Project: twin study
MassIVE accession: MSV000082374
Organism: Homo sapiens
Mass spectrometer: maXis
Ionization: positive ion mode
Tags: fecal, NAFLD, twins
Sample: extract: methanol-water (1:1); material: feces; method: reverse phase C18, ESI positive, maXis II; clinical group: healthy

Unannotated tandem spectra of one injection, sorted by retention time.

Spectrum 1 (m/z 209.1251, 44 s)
84.958 ... 5, 90.090 ... 4, 118.061 ... 4, 121.065 ... 10, 123.053 ... 7, 128.048 ... 17, 143.999 ... 4, 146.060 ... 100, 146.998 ... 6, 147.065 ... 8, 151.038 ... 4, 151.121 ... 9, 152.126 ... 4, 209.127 ... 59

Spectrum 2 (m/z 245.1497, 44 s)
84.079 ... 51, 116.069 ... 18, 126.091 ... 79, 130.082 ... 9, 143.110 ... 13, 157.055 ... 9, 189.122 ... 100, 190.131 ... 10, 191.113 ... 11, 203.142 ... 16, 221.039 ... 12, 224.064 ... 10, 227.141 ... 24, 245.152 ... 52

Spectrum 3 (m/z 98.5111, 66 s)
86.997 ... 100, 94.025 ... 40, 96.007 ... 64

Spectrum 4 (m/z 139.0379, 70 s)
91.055 ... 12, 95.049 ... 42, 111.053 ... 8, 121.025 ... 24, 123.081 ... 10, 127.011 ... 16, 128.849 ... 6, 129.160 ... 5, 134.993 ... 7, 139.037 ... 100

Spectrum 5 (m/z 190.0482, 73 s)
83.084 ... 2, 90.946 ... 3, 96.042 ... 3, 105.006 ... 4, 116.047 ... 10, 162.005 ... 3, 162.056 ... 25, 162.107 ... 4, 163.053 ... 9, 163.102 ... 3, 171.054 ... 5, 172.042 ... 7, 176.124 ... 5, 190.051 ... 100

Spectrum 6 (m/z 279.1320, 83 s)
84.964 ... 15, 155.973 ... 13, 156.082 ... 16, 159.085 ... 15, 191.113 ... 25, 205.198 ... 14, 206.052 ... 13, 235.141 ... 97, 236.146 ... 31, 250.035 ... 14, 255.018 ... 36, 260.090 ... 18, 265.253 ... 15, 279.128 ... 100

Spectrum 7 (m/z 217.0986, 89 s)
99.090 ... 25, 100.075 ... 8, 105.035 ... 12, 118.067 ... 15, 141.066 ... 13, 144.081 ... 66, 146.039 ... 13, 155.117 ... 15, 158.052 ... 9, 171.088 ... 43, 187.096 ... 13, 188.940 ... 12, 201.121 ... 10, 217.100 ... 100

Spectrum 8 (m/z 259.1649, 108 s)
84.080 ... 36, 98.971 ... 6, 126.090 ... 100, 127.093 ... 11, 143.118 ... 24, 189.122 ... 80, 199.124 ... 8, 213.148 ... 8, 232.036 ... 6, 237.049 ... 6, 241.159 ... 17, 245.030 ... 6, 257.245 ... 11, 259.162 ... 97

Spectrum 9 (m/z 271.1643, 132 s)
84.079 ... 40, 128.072 ... 13, 128.946 ... 9, 140.107 ... 35, 152.110 ... 23, 193.100 ... 9, 198.107 ... 10, 207.157 ... 10, 218.065 ... 14, 225.161 ... 14, 226.164 ... 11, 234.093 ... 10, 253.153 ... 18, 271.167 ... 100

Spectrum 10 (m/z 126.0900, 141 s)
81.071 ... 8, 84.079 ... 7, 84.958 ... 5, 98.059 ... 5, 108.958 ... 6, 109.063 ... 12, 126.091 ... 100

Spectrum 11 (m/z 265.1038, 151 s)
82.057 ... 7, 105.071 ... 8, 110.069 ... 7, 120.074 ... 7, 121.048 ... 7, 133.069 ... 7, 166.084 ... 15, 183.097 ... 6, 192.113 ... 7, 202.085 ... 6, 242.091 ... 8, 247.121 ... 7, 248.092 ... 16, 265.108 ... 100

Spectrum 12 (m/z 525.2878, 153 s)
86.097 ... 7, 112.081 ... 7, 175.037 ... 6, 176.104 ... 8, 208.082 ... 6, 226.086 ... 11, 234.067 ... 8, 297.082 ... 7, 395.142 ... 7, 471.240 ... 6, 482.543 ... 7, 505.320 ... 9, 514.580 ... 9, 525.288 ... 100

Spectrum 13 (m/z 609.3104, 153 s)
84.083 ... 7, 140.106 ... 10, 181.099 ... 8, 223.125 ... 8, 242.025 ... 8, 267.147 ... 8, 310.940 ... 8, 367.140 ... 9, 386.115 ... 9, 403.237 ... 8, 549.300 ... 8, 586.205 ... 11, 607.268 ... 8, 609.312 ... 100

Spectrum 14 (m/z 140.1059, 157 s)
81.069 ... 4, 91.038 ... 7, 110.059 ... 7, 112.072 ... 16, 112.106 ... 7, 113.095 ... 5, 122.094 ... 12, 140.106 ... 100

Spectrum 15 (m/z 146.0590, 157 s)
91.056 ... 17, 106.024 ... 5, 117.059 ... 15, 118.035 ... 4, 118.064 ... 100, 146.059 ... 62

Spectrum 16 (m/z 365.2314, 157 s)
120.079 ... 19, 125.096 ... 19, 131.084 ... 26, 161.096 ... 19, 201.100 ... 30, 215.147 ... 21, 221.121 ... 24, 223.147 ... 26, 227.143 ... 19, 268.187 ... 20, 288.131 ... 22, 317.074 ... 19, 329.211 ... 26, 365.230 ... 100

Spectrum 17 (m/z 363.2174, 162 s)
119.084 ... 15, 133.102 ... 15, 144.055 ... 19, 145.102 ... 24, 147.116 ... 21, 161.095 ... 17, 169.102 ... 30, 191.105 ... 18, 215.143 ... 27, 216.151 ... 15, 280.137 ... 15, 301.147 ... 19, 345.212 ... 25, 363.216 ... 100

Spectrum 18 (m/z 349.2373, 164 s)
93.069 ... 10, 119.087 ... 10, 120.081 ... 7, 121.062 ... 12, 135.118 ... 10, 145.100 ... 13, 147.083 ... 6, 157.100 ... 6, 173.102 ... 7, 213.121 ... 6, 229.098 ... 10, 313.209 ... 6, 331.230 ... 8, 349.236 ... 100

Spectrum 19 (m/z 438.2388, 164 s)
121.061 ... 15, 135.092 ... 18, 181.069 ... 15, 194.101 ... 16, 204.141 ... 16, 207.111 ... 73, 277.092 ... 15, 291.185 ... 15, 295.146 ... 15, 313.163 ... 20, 314.163 ... 47, 342.168 ... 17, 436.217 ... 29, 438.240 ... 100

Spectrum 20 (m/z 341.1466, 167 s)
84.080 ... 14, 168.072 ... 14, 180.140 ... 22, 182.064 ... 15, 217.086 ... 30, 228.150 ... 14, 311.079 ... 16, 321.217 ... 17, 324.214 ... 18, 324.686 ... 14, 325.130 ... 25, 339.136 ... 22, 339.161 ... 22, 341.148 ... 100

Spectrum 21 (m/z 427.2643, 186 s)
107.088 ... 8, 145.100 ... 12, 177.071 ... 8, 199.146 ... 8, 211.124 ... 7, 218.148 ... 6, 233.157 ... 7, 237.191 ... 7, 263.030 ... 6, 294.109 ... 7, 294.248 ... 7, 409.154 ... 7, 420.149 ... 8, 427.265 ... 100

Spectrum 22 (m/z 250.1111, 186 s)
97.049 ... 8, 122.986 ... 9, 133.095 ... 8, 134.048 ... 18, 135.107 ... 7, 140.020 ... 20, 151.995 ... 11, 152.052 ... 19, 166.028 ... 11, 174.990 ... 10, 182.049 ... 100, 191.118 ... 9, 194.034 ... 9, 239.057 ... 8

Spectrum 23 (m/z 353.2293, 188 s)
119.082 ... 6, 181.088 ... 8, 185.089 ... 6, 201.048 ... 7, 206.176 ... 7, 226.084 ... 9, 254.146 ... 7, 295.251 ... 7, 307.167 ... 6, 310.117 ... 8, 327.185 ... 9, 336.114 ... 11, 336.269 ... 8, 353.230 ... 100

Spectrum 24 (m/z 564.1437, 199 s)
415.053 ... 8, 429.094 ... 8, 430.088 ... 16, 431.095 ... 12, 432.103 ... 10, 443.095 ... 13, 444.067 ... 10, 444.103 ... 18, 445.113 ... 57, 446.118 ... 89, 447.115 ... 10, 505.129 ... 69, 506.135 ... 23, 564.142 ... 100

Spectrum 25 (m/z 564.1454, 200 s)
415.059 ... 7, 429.077 ... 13, 430.087 ... 10, 431.098 ... 13, 443.093 ... 14, 444.106 ... 15, 445.108 ... 57, 446.117 ... 72, 447.119 ... 15, 505.133 ... 73, 506.135 ... 20, 507.157 ... 6, 562.158 ... 9, 564.146 ... 100

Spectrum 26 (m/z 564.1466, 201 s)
416.068 ... 3, 429.080 ... 4, 430.082 ... 5, 431.094 ... 5, 432.099 ... 3, 444.106 ... 7, 445.109 ... 23, 446.118 ... 27, 447.120 ... 9, 503.142 ... 5, 505.132 ... 28, 506.137 ... 9, 562.150 ... 10, 564.146 ... 100

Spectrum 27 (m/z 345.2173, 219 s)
147.052 ... 9, 161.068 ... 7, 184.068 ... 10, 199.084 ... 8, 208.077 ... 4, 219.081 ... 6, 247.192 ... 4, 284.196 ... 6, 285.190 ... 16, 286.187 ... 5, 302.143 ... 5, 314.205 ... 5, 323.109 ... 5, 345.219 ... 100

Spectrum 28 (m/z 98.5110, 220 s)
87.002 ... 100, 96.008 ... 86

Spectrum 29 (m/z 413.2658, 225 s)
145.102 ... 7, 153.054 ... 8, 159.079 ... 6, 183.112 ... 9, 205.096 ... 7, 210.136 ... 6, 215.121 ... 8, 242.036 ... 5, 331.215 ... 6, 365.106 ... 4, 390.248 ... 6, 392.748 ... 11, 411.267 ... 5, 413.267 ... 100

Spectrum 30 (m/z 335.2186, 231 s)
87.042 ... 3, 92.982 ... 2, 107.086 ... 3, 126.965 ... 3, 139.032 ... 2, 144.094 ... 2, 157.100 ... 2, 194.153 ... 2, 221.078 ... 2, 228.979 ... 2, 250.252 ... 3, 288.723 ... 2, 333.272 ... 2, 335.220 ... 100
